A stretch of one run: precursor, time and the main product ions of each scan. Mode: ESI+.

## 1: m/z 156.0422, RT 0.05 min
156.0421 (100), 113.9638 (53), 72.9374 (41), 131.9740 (24), 90.9479 (10), 115.9642 (9), 74.0968 (9), 58.0905 (4)

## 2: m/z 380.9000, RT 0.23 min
199.9906 (100), 255.0327 (35), 323.0204 (23), 62.9821 (22), 337.0357 (18), 269.0483 (9), 132.0031 (9), 353.0322 (8), 309.0407 (6), 171.9956 (6), 335.0213 (5), 226.0068 (4)

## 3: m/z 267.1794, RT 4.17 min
267.1788 (100), 207.1471 (26), 83.0216 (14), 58.9660 (2), 65.0355 (1)

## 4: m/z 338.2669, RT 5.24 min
338.2667 (100), 333.1587 (12), 315.1473 (10), 303.8806 (6), 104.9892 (5), 55.9192 (5)

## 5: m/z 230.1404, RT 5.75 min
230.1401 (100), 84.9597 (11), 124.0867 (9), 148.0874 (7), 192.9109 (6), 210.9213 (5), 71.0400 (4)

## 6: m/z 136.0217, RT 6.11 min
136.0216 (100), 107.0855 (8), 93.0701 (6), 79.0545 (5), 94.8997 (5), 91.0546 (4), 112.1053 (4), 81.0700 (3), 76.9283 (3), 70.9424 (3), 67.0547 (3), 63.9289 (3), 74.0071 (3)

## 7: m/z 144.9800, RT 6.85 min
121.9661 (100), 62.9294 (19), 103.9555 (12)

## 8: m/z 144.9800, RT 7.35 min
121.9661 (100), 62.9294 (19), 103.9556 (14)

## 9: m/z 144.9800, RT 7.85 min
121.9661 (100), 62.9295 (19), 103.9555 (14)

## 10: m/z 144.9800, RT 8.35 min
121.9661 (100), 62.9294 (20), 103.9555 (16)

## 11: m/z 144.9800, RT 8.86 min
121.9661 (100), 62.9294 (19), 103.9555 (15)

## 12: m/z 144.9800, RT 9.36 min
121.9661 (100), 62.9294 (20), 103.9555 (14)

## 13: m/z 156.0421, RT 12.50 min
156.0421 (100), 113.9636 (99), 72.9373 (74), 131.9741 (46), 90.9475 (29), 132.9586 (26), 142.9669 (16), 115.9639 (12), 114.9642 (10), 74.0965 (9), 130.0629 (9), 102.9479 (8), 74.0767 (8), 63.9214 (7), 66.0005 (6)

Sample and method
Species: Mus musculus
Acquired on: Q Exactive
Run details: strain: C57BL/6N; treatment: vehicle (borate-buffered saline); material: blood plasma; latitude and longitude as deposited: 40.10 N, 107.25 W; social defeat: yes; time: day 64; method: C18 reverse phase, positive mode, Q Exactive; setting: normal light:dark cycle
Project: ONR Primary - plasma
Tags: GNPS, sleep, metabolomics
Accession: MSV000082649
